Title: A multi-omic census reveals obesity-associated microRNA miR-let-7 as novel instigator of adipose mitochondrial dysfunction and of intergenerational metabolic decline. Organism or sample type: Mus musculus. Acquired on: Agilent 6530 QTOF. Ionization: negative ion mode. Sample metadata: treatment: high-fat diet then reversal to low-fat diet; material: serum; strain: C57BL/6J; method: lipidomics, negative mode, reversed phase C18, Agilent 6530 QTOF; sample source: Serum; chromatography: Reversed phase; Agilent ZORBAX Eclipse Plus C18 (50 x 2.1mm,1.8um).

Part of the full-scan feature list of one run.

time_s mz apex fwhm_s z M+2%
473 269.245 1.3e3 13 - -
473 299.143 1.1e3 5 - -
473 1173.850 1.6e3 7 1 -
474 1175.798 1.5e3 4 - -
474 288.009 1.3e3 5 - -
474 225.017 1.3e3 5 - -
474 319.228 1.2e3 32 - -
474 202.985 1.1e3 16 - -
475 234.975 1.5e3 72 - -
475 311.169 1.3e3 6 - -
475 447.030 1.2e3 17 - -
475 738.656 2.5e3 12 - -
475 695.002 1.3e3 52 - -
476 159.076 1.4e3 4 - -
477 226.978 1.3e3 27 - -
478 202.030 1.4e3 3 - -
478 240.097 1.2e3 11 - -
479 983.006 1.8e3 66 - -
479 233.029 1.7e3 32 - -
479 203.027 1.3e3 5 - -
479 958.968 1.2e3 57 - -
479 181.070 1.1e3 9 - -
480 219.005 1.4e3 12 - -
480 155.004 2.4e3 9 - -
480 197.048 2.0e3 28 - -
480 358.999 1.5e3 9 - -
481 824.692 1.3e3 15 - -
482 253.031 1.6e3 55 - -
483 155.000 2.1e3 10 - -
483 1176.783 1.7e3 59 1 -
483 225.021 1.6e3 9 - -
483 766.623 1.1e3 13 - -
483 765.624 1.2e3 6 - -
483 366.996 1.1e3 4 - -
484 337.226 1.4e3 10 - -
484 365.032 1.3e3 4 - -
484 423.137 1.1e3 7 - -
484 341.109 1.7e3 13 - -
485 217.121 2.6e3 10 - -
485 722.663 2.5e3 11 1 -
485 736.628 2.2e3 6 - -
485 423.142 1.1e3 7 - -
485 311.165 1.3e3 13 - -
485 139.006 1.1e3 13 - -
486 660.580 1.6e3 5 1 -
486 659.589 1.3e3 7 - -
486 225.014 1.5e3 4 - -
486 415.304 1.3e3 31 - -
487 1036.998 1.2e3 34 - -
487 118.969 1.5e3 28 - -
487 867.006 1.3e3 31 - -
488 423.135 1.2e3 3 - -
488 665.627 1.1e3 8 - -
488 134.045 1.1e3 22 - -
489 209.003 2.4e3 80 - -
489 826.621 1.8e3 9 1 -
489 219.004 1.6e3 11 - -
489 664.623 2.3e3 9 - -
489 288.019 1.5e3 5 - -
489 786.670 1.4e3 6 1 -
489 732.637 1.4e3 8 - -
489 782.649 1.4e3 9 - -
489 567.009 1.3e3 23 - -
490 269.087 1.6e3 13 - -
490 195.085 1.1e3 9 - -
490 227.200 1.1e3 10 - -
490 225.012 1.2e3 3 - -
490 648.622 1.1e3 5 - -
491 692.646 1.6e3 5 - -
491 806.646 1.3e3 9 1 -
491 755.661 1.2e3 6 - -
491 756.666 2.1e3 9 1 -
491 806.652 1.5e3 9 1 -
491 755.649 1.2e3 7 - -
491 387.199 1.1e3 3 - -
492 753.678 2.2e3 8 1 -
492 749.609 2.6e3 8 1 -
492 284.265 1.1e3 46 - -
493 724.646 2.7e3 10 1 -
493 202.028 1.4e3 6 - -
493 366.996 1.2e3 7 - -
494 309.173 2.4e3 38 - -
494 223.140 2.3e3 8 - -
494 365.028 1.5e3 12 - -
494 155.024 1.3e3 4 - -
494 197.963 1.2e3 3 - -
494 171.094 1.1e3 3 - -
494 401.131 1.1e3 5 - -
495 155.004 2.3e3 5 - -
495 297.081 1.4e3 21 - -
495 352.212 1.1e3 17 - -
495 155.000 2.4e3 13 - -
495 321.000 2.0e3 50 - -
495 423.132 1.2e3 4 - -
496 989.776 2.7e3 7 1 -
496 1015.792 1.5e3 18 - -
496 269.244 1.2e3 9 - -
496 311.168 1.2e3 19 - -
496 381.228 1.1e3 35 - -
497 720.647 1.6e3 10 1 -
497 383.171 1.1e3 14 - -
497 958.969 1.1e3 43 - -
498 478.989 1.2e3 37 - -
498 160.057 1.2e3 14 - -
498 203.023 1.7e3 17 - -
499 353.202 2.1e3 104 - -
499 454.116 1.2e3 7 - -
499 299.143 1.2e3 7 - -
499 212.096 1.1e3 12 - -
499 376.099 2.1e3 64 - -
499 269.091 1.6e3 7 - -
499 375.178 1.2e3 23 - -
499 238.998 1.1e3 15 - -
500 159.076 1.8e3 15 - -
500 146.969 1.2e3 30 - -
500 301.008 1.2e3 13 - -
500 223.141 2.3e3 3 - -
500 282.250 1.5e3 35 - -
500 1038.788 1.5e3 7 1 -
501 365.031 1.4e3 7 - -
501 531.004 1.3e3 6 - -
501 319.228 1.2e3 25 - -
501 611.309 1.2e3 65 - -
501 447.032 1.5e3 3 - -
501 520.905 1.3e3 3 - -
501 403.118 1.2e3 14 - -
501 238.995 1.2e3 4 - -
502 423.138 1.3e3 17 - -
502 454.114 1.2e3 9 - -
502 358.996 1.9e3 30 - -
502 403.004 1.8e3 30 - -
502 430.153 1.1e3 17 - -
503 1037.000 1.1e3 17 - -
503 100.999 2.0e3 4 - -
503 174.001 1.8e3 38 - -
503 179.056 1.6e3 64 - -
503 403.007 1.4e3 4 - -
503 477.465 1.3e3 9 1 -
503 605.000 1.2e3 36 - -
504 824.660 1.2e3 10 - -
504 305.217 2.2e3 5 - -
504 341.110 2.0e3 27 - -
504 746.641 1.5e3 12 - -
504 225.013 1.5e3 8 - -
504 499.168 1.4e3 42 - -
504 523.002 1.3e3 42 - -
505 697.646 1.8e3 4 1 -
505 587.001 1.5e3 58 - -
505 401.136 1.3e3 25 - -
505 567.012 1.4e3 10 - -
506 447.026 1.4e3 5 - -
506 608.990 1.3e3 55 - -
506 282.248 1.3e3 5 - -
506 567.005 1.2e3 16 - -
506 195.081 1.2e3 6 - -
506 440.997 1.5e3 21 - -
506 520.964 1.3e3 7 - -
507 680.647 2.2e3 11 - -
507 403.115 1.2e3 10 - -
507 794.647 1.5e3 10 - -
507 678.637 1.2e3 10 - -
508 341.107 1.9e3 3 - -
508 203.026 1.7e3 52 - -
508 716.629 1.3e3 11 - -
508 482.150 1.3e3 43 - -
508 740.674 3.2e3 13 1 26
508 130.943 1.5e3 48 - -
508 766.689 1.5e3 13 - -
509 297.085 1.4e3 4 - -
509 101.004 1.9e3 4 - -
509 649.008 1.4e3 29 - -
510 226.978 1.4e3 17 - -
510 146.967 1.1e3 3 - -
510 225.021 1.6e3 7 - -
510 155.026 1.5e3 8 - -
512 238.995 1.3e3 28 - -
512 684.976 1.3e3 53 - -
513 240.977 1.2e3 29 - -
513 240.099 1.2e3 6 - -
513 288.010 1.5e3 3 - -
513 628.015 1.2e3 4 - -
514 358.996 1.8e3 3 - -
515 220.998 1.8e3 35 - -
515 195.084 1.3e3 9 - -
516 307.026 1.2e3 30 - -
516 197.048 2.3e3 63 - -
516 150.998 1.3e3 57 - -
516 389.024 1.2e3 6 - -
517 253.030 1.7e3 13 - -
517 146.970 1.2e3 9 - -
517 159.076 1.7e3 10 - -
517 423.138 1.1e3 4 - -
518 240.095 1.1e3 12 - -
518 441.001 1.4e3 19 - -
518 526.987 1.4e3 68 - -
518 301.010 1.1e3 5 - -
519 337.227 1.6e3 29 - -
519 352.210 1.2e3 22 - -
519 195.079 1.2e3 5 - -
520 225.017 1.6e3 5 - -
